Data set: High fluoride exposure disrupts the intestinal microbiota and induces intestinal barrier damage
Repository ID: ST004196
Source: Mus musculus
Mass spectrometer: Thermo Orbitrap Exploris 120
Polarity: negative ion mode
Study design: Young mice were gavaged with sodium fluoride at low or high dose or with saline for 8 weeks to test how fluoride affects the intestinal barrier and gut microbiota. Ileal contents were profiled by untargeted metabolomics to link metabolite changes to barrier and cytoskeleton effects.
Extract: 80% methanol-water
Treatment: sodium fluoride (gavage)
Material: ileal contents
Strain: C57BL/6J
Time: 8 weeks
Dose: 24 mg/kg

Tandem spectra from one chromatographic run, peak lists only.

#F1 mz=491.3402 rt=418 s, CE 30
{"mz_values": [434.264, 435.261, 436.263],
 "intensity_values": [20, 100, 3]}

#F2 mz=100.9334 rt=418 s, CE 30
{"mz_values": [99.926, 100.933],
 "intensity_values": [1, 100]}

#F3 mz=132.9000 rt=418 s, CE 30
{"mz_values": [100.933, 115.920, 116.920, 132.900],
 "intensity_values": [23, 100, 4, 39]}

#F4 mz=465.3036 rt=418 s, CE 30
{"mz_values": [96.960, 465.303],
 "intensity_values": [8, 100]}

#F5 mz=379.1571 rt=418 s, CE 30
{"mz_values": [84.939, 99.926, 100.933, 116.928, 275.150, 317.157, 333.228, 335.168, 343.137, 361.147, 379.157],
 "intensity_values": [6, 12, 8, 26, 9, 5, 100, 8, 3, 6, 42]}

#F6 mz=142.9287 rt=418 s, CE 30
{"mz_values": [98.939, 142.929],
 "intensity_values": [100, 2]}

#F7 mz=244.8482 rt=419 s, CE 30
{"mz_values": [99.926, 106.005, 179.085, 180.990, 198.077, 199.200, 199.849, 200.859, 220.021],
 "intensity_values": [70, 4, 4, 7, 4, 4, 5, 100, 4]}

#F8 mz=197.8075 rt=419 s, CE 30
{"mz_values": [160.842, 162.839, 197.808],
 "intensity_values": [26, 74, 100]}

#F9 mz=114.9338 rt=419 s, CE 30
{"mz_values": [41.998, 71.013, 97.931, 99.926, 114.934],
 "intensity_values": [1, 1, 2, 12, 100]}

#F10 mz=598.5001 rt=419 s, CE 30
{"mz_values": [116.928, 152.996, 229.197, 241.011, 255.235, 275.144, 283.263, 298.274, 315.045, 505.484, 552.496, 553.503, 554.506],
 "intensity_values": [8, 13, 8, 13, 8, 9, 20, 14, 8, 13, 23, 100, 26]}

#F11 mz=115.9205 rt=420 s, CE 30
{"mz_values": [99.926, 115.920],
 "intensity_values": [3, 100]}

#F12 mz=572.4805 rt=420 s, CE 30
{"mz_values": [80.965, 100.933, 112.937, 116.928, 144.923, 223.134, 226.225, 271.227, 272.229, 279.233, 293.213, 314.271, 315.272, 316.276, 327.272, 405.173, 514.283, 555.440],
 "intensity_values": [100, 77, 40, 25, 37, 29, 20, 32, 49, 46, 24, 30, 39, 26, 35, 22, 31, 46]}

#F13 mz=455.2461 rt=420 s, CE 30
{"mz_values": [100.933],
 "intensity_values": [100]}

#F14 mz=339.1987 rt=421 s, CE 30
{"mz_values": [110.079, 163.114, 240.974, 339.198],
 "intensity_values": [1, 1, 1, 100]}

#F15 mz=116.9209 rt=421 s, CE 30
{"mz_values": [99.926],
 "intensity_values": [100]}

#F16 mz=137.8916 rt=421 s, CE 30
{"mz_values": [136.891, 137.024, 137.891, 138.019],
 "intensity_values": [5, 1, 100, 1]}

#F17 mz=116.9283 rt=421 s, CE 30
{"mz_values": [99.926, 116.928],
 "intensity_values": [2, 100]}

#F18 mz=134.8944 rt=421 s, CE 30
{"mz_values": [134.866, 134.894, 134.922],
 "intensity_values": [2, 100, 1]}

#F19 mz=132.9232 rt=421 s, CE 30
{"mz_values": [100.933, 115.920, 116.920, 132.923],
 "intensity_values": [24, 100, 3, 41]}

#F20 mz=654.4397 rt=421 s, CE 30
{"mz_values": [116.928, 267.232, 355.320, 398.363, 410.363, 608.566],
 "intensity_values": [100, 3, 6, 5, 4, 3]}

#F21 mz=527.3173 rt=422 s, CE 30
{"mz_values": [100.934, 134.894, 433.262, 434.265, 437.653, 527.320],
 "intensity_values": [9, 4, 100, 4, 2, 8]}

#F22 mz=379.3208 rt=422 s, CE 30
{"mz_values": [84.939, 99.926, 100.933, 116.072, 116.928, 117.928, 275.151, 317.157, 333.228, 333.311, 334.230, 335.167, 336.170, 343.137, 361.148, 361.309, 379.320],
 "intensity_values": [6, 15, 12, 6, 30, 2, 6, 6, 50, 12, 2, 7, 1, 4, 6, 1, 100]}

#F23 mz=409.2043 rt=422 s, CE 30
{"mz_values": [61.975, 78.959, 84.939, 99.926, 100.933, 116.928, 152.996, 350.172, 351.167, 365.214, 391.192, 392.220, 393.213, 409.204],
 "intensity_values": [2, 2, 6, 5, 11, 32, 19, 14, 40, 12, 4, 3, 7, 100]}

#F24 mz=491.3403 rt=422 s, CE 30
{"mz_values": [433.261, 434.264],
 "intensity_values": [100, 4]}

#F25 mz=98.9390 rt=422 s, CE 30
{"mz_values": [97.931, 98.939],
 "intensity_values": [1, 100]}

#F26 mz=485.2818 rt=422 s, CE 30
{"mz_values": [53.921, 100.933, 102.932, 171.167, 242.141, 430.877, 485.282],
 "intensity_values": [4, 2, 1, 1, 1, 1, 100]}

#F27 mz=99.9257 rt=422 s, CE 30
{"mz_values": [43.933, 83.931, 88.910, 99.926],
 "intensity_values": [1, 3, 1, 100]}

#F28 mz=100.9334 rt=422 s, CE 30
{"mz_values": [99.926, 100.933],
 "intensity_values": [1, 100]}

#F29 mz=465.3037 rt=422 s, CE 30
{"mz_values": [96.960, 465.303],
 "intensity_values": [7, 100]}

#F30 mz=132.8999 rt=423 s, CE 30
{"mz_values": [100.933, 115.920, 116.921, 132.900],
 "intensity_values": [23, 100, 3, 36]}
